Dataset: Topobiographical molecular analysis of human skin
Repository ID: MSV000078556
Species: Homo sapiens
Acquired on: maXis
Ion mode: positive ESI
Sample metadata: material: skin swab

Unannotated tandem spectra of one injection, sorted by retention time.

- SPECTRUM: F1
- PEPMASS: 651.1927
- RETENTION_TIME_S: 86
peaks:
m=153.0251 h=7
m=177.0853 h=6
m=193.9792 h=8
m=262.1014 h=7
m=289.0038 h=6
m=294.1470 h=6
m=294.9454 h=8
m=295.1367 h=7
m=301.9313 h=9
m=328.0546 h=8
m=337.1030 h=100
m=338.1061 h=26
m=341.9803 h=6
m=365.1424 h=12
$$$$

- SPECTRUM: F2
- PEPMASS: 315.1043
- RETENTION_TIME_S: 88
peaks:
m=105.0326 h=36
m=106.0385 h=3
m=149.0582 h=79
m=150.0628 h=8
m=177.0891 h=100
m=178.0934 h=11
m=223.0938 h=3
m=224.0421 h=3
m=272.1516 h=3
m=277.0836 h=3
m=285.0496 h=3
m=298.0630 h=3
m=299.2651 h=3
m=311.1064 h=3
$$$$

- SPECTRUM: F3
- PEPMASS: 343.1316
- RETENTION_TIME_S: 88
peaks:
m=105.0322 h=58
m=106.0365 h=7
m=116.0803 h=4
m=123.0435 h=5
m=163.0735 h=100
m=163.1050 h=5
m=164.0742 h=19
m=165.0784 h=6
m=183.0967 h=8
m=193.0539 h=5
m=247.0762 h=5
m=272.0335 h=5
m=297.0663 h=6
m=327.0808 h=5
$$$$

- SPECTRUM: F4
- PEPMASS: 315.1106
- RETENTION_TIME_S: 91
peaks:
m=105.0324 h=38
m=106.0365 h=4
m=119.0183 h=4
m=123.0455 h=4
m=149.0577 h=98
m=150.0611 h=6
m=177.0886 h=100
m=178.0933 h=14
m=199.0825 h=5
m=255.9326 h=4
m=262.2529 h=4
m=267.0558 h=4
m=311.0644 h=4
m=313.2106 h=5
$$$$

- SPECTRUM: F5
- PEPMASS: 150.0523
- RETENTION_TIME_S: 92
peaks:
m=104.0539 h=17
m=105.0333 h=100
m=118.0529 h=14
m=121.1031 h=18
m=124.0725 h=15
m=126.0379 h=19
m=130.0151 h=13
m=130.0875 h=13
m=132.0002 h=15
m=135.1091 h=20
m=148.1121 h=15
$$$$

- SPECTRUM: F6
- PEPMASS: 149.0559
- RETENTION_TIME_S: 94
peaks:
m=104.0518 h=5
m=105.0316 h=49
m=106.0353 h=5
m=113.9626 h=5
m=121.0254 h=5
m=123.0823 h=5
m=132.0021 h=9
m=134.9553 h=4
m=138.0259 h=4
m=149.0588 h=100
$$$$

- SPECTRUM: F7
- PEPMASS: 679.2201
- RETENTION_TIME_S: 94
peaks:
m=149.0555 h=5
m=163.0716 h=8
m=222.0853 h=6
m=311.1942 h=5
m=337.1026 h=35
m=338.1071 h=23
m=365.1343 h=100
m=366.1381 h=35
m=367.1321 h=8
m=451.1009 h=6
m=520.0724 h=5
m=529.1891 h=5
m=554.0387 h=5
m=572.4969 h=6
$$$$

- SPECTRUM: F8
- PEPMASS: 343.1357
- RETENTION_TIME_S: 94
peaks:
m=102.9676 h=5
m=105.0321 h=61
m=128.9516 h=5
m=129.1029 h=6
m=153.0891 h=5
m=163.0737 h=100
m=164.0791 h=32
m=175.9707 h=5
m=181.0869 h=5
m=211.0588 h=5
m=236.1037 h=6
m=239.0793 h=5
m=296.9944 h=6
m=310.2339 h=5
$$$$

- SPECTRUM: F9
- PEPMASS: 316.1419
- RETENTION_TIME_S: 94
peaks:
m=105.0318 h=36
m=106.0339 h=14
m=123.0419 h=10
m=129.0171 h=6
m=149.0577 h=100
m=177.0895 h=86
m=178.0930 h=35
m=178.1214 h=6
m=179.0938 h=12
m=181.0655 h=5
m=189.0462 h=6
m=212.1230 h=6
m=293.0672 h=6
m=314.1930 h=6
$$$$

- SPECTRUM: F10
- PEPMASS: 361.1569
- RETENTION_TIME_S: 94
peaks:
m=105.0319 h=27
m=106.0357 h=5
m=116.0503 h=3
m=142.0087 h=3
m=163.0736 h=100
m=164.0770 h=17
m=165.0796 h=4
m=199.0518 h=3
m=205.9460 h=3
m=281.2159 h=3
m=321.1043 h=4
m=322.1187 h=3
m=343.1512 h=12
m=344.1570 h=11
$$$$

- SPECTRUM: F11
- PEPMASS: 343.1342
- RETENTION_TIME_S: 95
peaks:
m=105.0313 h=46
m=106.0303 h=4
m=129.0645 h=4
m=163.0736 h=100
m=164.0771 h=12
m=173.1233 h=4
m=183.0908 h=4
m=212.0882 h=4
m=233.0373 h=4
m=247.0387 h=4
m=250.0508 h=4
m=274.0801 h=4
m=276.0817 h=4
m=285.0361 h=4
$$$$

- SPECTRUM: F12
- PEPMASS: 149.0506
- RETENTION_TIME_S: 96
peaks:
m=105.0322 h=100
m=106.0344 h=28
m=113.9630 h=24
m=114.9307 h=25
m=116.0503 h=26
m=123.0800 h=24
m=129.0351 h=33
m=130.9642 h=29
m=132.0002 h=21
m=133.0909 h=28
m=138.0539 h=29
m=139.0508 h=33
m=143.0054 h=29
$$$$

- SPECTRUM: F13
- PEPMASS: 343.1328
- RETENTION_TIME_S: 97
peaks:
m=105.0321 h=50
m=106.0324 h=7
m=107.0358 h=4
m=150.9882 h=4
m=163.0733 h=100
m=164.0748 h=16
m=183.1017 h=4
m=215.0518 h=6
m=243.0849 h=5
m=269.0707 h=4
m=274.0078 h=5
m=301.1392 h=5
m=303.1729 h=4
m=343.1285 h=4
$$$$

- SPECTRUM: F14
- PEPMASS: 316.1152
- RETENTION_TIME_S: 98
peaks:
m=105.0316 h=34
m=116.9967 h=4
m=149.0579 h=90
m=163.0741 h=4
m=177.0898 h=100
m=178.0901 h=9
m=179.1124 h=6
m=183.0505 h=5
m=199.1770 h=5
m=215.0139 h=5
m=250.0759 h=6
m=267.0485 h=5
m=281.1491 h=5
m=293.0876 h=5
$$$$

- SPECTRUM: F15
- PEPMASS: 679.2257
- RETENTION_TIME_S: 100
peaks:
m=140.9633 h=5
m=149.9443 h=6
m=163.0663 h=5
m=261.1205 h=6
m=333.1514 h=7
m=337.1018 h=71
m=338.1037 h=15
m=339.1093 h=5
m=364.9612 h=6
m=365.1342 h=100
m=366.1354 h=17
m=392.1819 h=6
m=449.1558 h=5
m=510.4997 h=7
$$$$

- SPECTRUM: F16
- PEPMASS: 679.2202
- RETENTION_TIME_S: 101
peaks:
m=194.0953 h=6
m=315.0354 h=7
m=321.2126 h=6
m=337.1044 h=82
m=338.1065 h=27
m=344.1530 h=6
m=365.0751 h=7
m=365.1330 h=100
m=366.1365 h=29
m=367.1391 h=12
m=381.0954 h=6
m=417.8297 h=7
m=517.1017 h=7
m=607.6951 h=7
$$$$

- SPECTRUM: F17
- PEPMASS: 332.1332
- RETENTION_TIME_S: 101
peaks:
m=95.0656 h=5
m=105.0316 h=38
m=106.0413 h=6
m=149.0576 h=100
m=149.1007 h=4
m=150.0625 h=22
m=164.9096 h=5
m=228.9578 h=5
m=257.9815 h=4
m=283.0154 h=5
m=286.2925 h=5
m=287.0466 h=5
m=289.1320 h=5
m=297.1516 h=5
$$$$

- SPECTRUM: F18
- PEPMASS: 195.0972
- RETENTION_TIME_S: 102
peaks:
m=105.0326 h=100
m=106.0354 h=28
m=119.0507 h=4
m=123.0424 h=24
m=124.0435 h=3
m=130.9664 h=3
m=137.0506 h=4
m=146.0888 h=5
m=149.0206 h=4
m=151.0708 h=3
m=158.9669 h=4
m=174.9697 h=4
m=176.9768 h=3
m=177.0877 h=11
$$$$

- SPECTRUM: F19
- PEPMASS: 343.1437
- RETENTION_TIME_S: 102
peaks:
m=105.0322 h=49
m=106.0364 h=10
m=118.0722 h=6
m=143.1005 h=5
m=155.1771 h=5
m=163.0740 h=100
m=164.0755 h=16
m=211.1713 h=5
m=265.1097 h=6
m=274.0833 h=5
m=309.2294 h=5
m=323.0753 h=8
m=331.2201 h=6
m=341.2672 h=6
$$$$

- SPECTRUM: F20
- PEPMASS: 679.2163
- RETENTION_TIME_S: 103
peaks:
m=199.0570 h=6
m=239.0852 h=6
m=261.1141 h=6
m=277.0106 h=6
m=290.7401 h=7
m=313.1961 h=7
m=319.1635 h=7
m=337.1010 h=59
m=338.1105 h=26
m=343.1489 h=6
m=357.2091 h=6
m=365.1341 h=100
m=366.1317 h=29
m=433.7590 h=6
$$$$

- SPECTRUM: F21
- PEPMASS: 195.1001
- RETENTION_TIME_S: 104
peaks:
m=89.0650 h=4
m=105.0328 h=100
m=106.0362 h=11
m=108.9592 h=4
m=121.1051 h=4
m=122.9499 h=6
m=123.0437 h=10
m=124.0457 h=4
m=135.1169 h=5
m=141.0553 h=5
m=145.1028 h=4
m=151.0907 h=5
m=152.0649 h=5
m=180.0581 h=4
$$$$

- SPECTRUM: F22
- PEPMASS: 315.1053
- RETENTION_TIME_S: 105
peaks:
m=105.0309 h=30
m=123.0403 h=5
m=143.1076 h=5
m=149.0581 h=77
m=150.0612 h=12
m=151.0638 h=5
m=177.0904 h=100
m=178.0935 h=11
m=234.1493 h=6
m=241.1586 h=5
m=248.1836 h=5
m=252.1362 h=5
m=253.1127 h=6
m=256.0119 h=5
$$$$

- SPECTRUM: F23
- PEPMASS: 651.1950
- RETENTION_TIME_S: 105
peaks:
m=107.0399 h=9
m=171.1279 h=7
m=261.1074 h=8
m=316.1234 h=8
m=337.1022 h=100
m=338.1064 h=32
m=365.1357 h=14
m=377.1509 h=8
m=404.0987 h=10
m=413.1451 h=9
m=442.1762 h=8
m=452.9688 h=8
m=495.7881 h=8
m=547.5898 h=8
$$$$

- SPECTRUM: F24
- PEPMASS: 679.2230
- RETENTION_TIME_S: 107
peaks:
m=155.0261 h=6
m=165.0527 h=6
m=288.0278 h=6
m=323.0648 h=6
m=323.3686 h=6
m=337.1013 h=60
m=338.1053 h=13
m=343.1578 h=6
m=365.1342 h=100
m=366.1350 h=22
m=367.1418 h=7
m=452.1569 h=6
m=478.1650 h=6
m=655.2544 h=6
$$$$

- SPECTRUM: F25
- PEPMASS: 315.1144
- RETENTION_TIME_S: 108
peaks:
m=105.0327 h=59
m=123.0425 h=8
m=139.1071 h=7
m=149.0576 h=100
m=150.0644 h=24
m=177.0890 h=88
m=178.0918 h=26
m=198.0402 h=8
m=246.0677 h=8
m=252.0700 h=11
m=263.0905 h=8
m=273.0541 h=8
m=285.3012 h=9
m=291.0217 h=8
$$$$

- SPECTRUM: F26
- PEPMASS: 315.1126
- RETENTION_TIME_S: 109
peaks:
m=105.0311 h=44
m=106.0366 h=7
m=136.0151 h=5
m=149.0581 h=100
m=150.0628 h=12
m=151.0628 h=5
m=163.0080 h=5
m=177.0900 h=88
m=178.0922 h=15
m=218.0857 h=7
m=228.9880 h=5
m=250.0695 h=6
m=271.1060 h=5
m=313.1594 h=6
$$$$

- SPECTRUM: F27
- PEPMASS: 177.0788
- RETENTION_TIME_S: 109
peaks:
m=105.0330 h=100
m=106.0348 h=11
m=106.9913 h=10
m=109.0672 h=8
m=112.9887 h=9
m=114.9370 h=10
m=122.0082 h=8
m=125.9998 h=9
m=157.9998 h=9
m=159.1010 h=15
m=159.9611 h=12
m=165.0271 h=10
m=166.0606 h=13
m=167.0638 h=10
$$$$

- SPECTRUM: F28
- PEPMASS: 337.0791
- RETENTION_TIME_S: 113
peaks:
m=105.0296 h=36
m=139.0298 h=33
m=153.0916 h=30
m=163.0691 h=31
m=239.2392 h=36
m=249.0835 h=37
m=257.2511 h=100
m=258.2533 h=30
m=273.1233 h=31
m=286.1248 h=34
m=292.0504 h=30
m=293.0604 h=31
m=295.0199 h=34
m=311.0536 h=34
$$$$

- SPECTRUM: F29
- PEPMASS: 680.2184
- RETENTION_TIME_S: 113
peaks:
m=163.0753 h=7
m=191.0387 h=8
m=193.1246 h=8
m=196.0922 h=7
m=259.0975 h=7
m=337.1027 h=77
m=337.1884 h=7
m=338.1059 h=20
m=365.1333 h=100
m=366.1386 h=43
m=367.1401 h=14
m=368.1361 h=10
m=389.0782 h=7
m=483.0687 h=9
$$$$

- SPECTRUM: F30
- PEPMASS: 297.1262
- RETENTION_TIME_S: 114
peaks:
m=97.1003 h=13
m=105.0322 h=16
m=120.0810 h=19
m=123.0515 h=23
m=130.0467 h=13
m=166.0829 h=22
m=167.0883 h=16
m=177.0897 h=89
m=239.2361 h=19
m=252.1191 h=16
m=257.2434 h=100
m=258.2525 h=21
m=275.2532 h=48
m=281.1392 h=14
$$$$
